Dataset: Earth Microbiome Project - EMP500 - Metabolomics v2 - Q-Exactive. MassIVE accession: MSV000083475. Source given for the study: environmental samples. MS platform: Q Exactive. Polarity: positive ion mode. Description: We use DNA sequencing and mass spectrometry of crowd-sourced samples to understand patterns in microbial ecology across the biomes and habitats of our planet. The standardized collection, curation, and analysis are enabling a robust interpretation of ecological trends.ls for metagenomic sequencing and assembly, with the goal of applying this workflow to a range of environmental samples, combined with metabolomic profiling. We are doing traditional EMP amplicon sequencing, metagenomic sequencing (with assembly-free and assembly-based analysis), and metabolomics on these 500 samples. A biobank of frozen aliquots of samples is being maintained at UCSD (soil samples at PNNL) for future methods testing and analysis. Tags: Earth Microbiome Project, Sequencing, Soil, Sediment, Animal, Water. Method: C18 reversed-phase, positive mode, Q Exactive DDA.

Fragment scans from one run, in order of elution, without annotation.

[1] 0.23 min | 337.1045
57.018 62
123.996 71
206.928 327
224.939 287
332.388 68
337.105 999

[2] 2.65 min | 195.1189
58.066 92
59.069 43
62.024 32
135.044 123
136.047 347
139.966 35
172.183 35
193.197 43
195.120 999

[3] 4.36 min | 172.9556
84.984 17
99.003 21
122.019 109
128.002 34
132.004 38
149.941 19
150.014 230
162.970 19
172.955 999

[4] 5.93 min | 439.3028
69.900 43
171.063 151
173.079 92
201.970 62
215.089 228
322.774 70
371.159 61
439.303 999

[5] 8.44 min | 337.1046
53.035 24
64.978 758
127.909 33
200.952 112
210.897 36
337.105 999

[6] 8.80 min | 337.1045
64.978 727
106.983 46
174.948 35
200.952 113
337.104 999

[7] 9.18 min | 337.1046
53.973 40
64.978 636
81.915 38
152.099 46
200.952 120
239.002 45
337.104 999

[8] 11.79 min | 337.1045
64.978 999
71.954 36
172.065 41
200.951 155
244.731 42
337.104 893

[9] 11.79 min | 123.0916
67.055 8
72.937 15
82.065 20
90.948 10
108.958 6
123.091 999

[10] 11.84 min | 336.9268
64.978 999
200.952 154

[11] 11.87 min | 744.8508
64.978 491
90.977 47
129.954 26
194.772 31
200.952 999
224.981 30
226.951 37
307.793 30
336.926 302
404.917 37
429.752 29
479.687 31
498.494 33
612.982 34

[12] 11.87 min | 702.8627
88.103 32
90.977 509
115.951 36
135.952 33
158.964 536
226.951 999
226.974 52
235.876 33
294.937 40
362.927 94
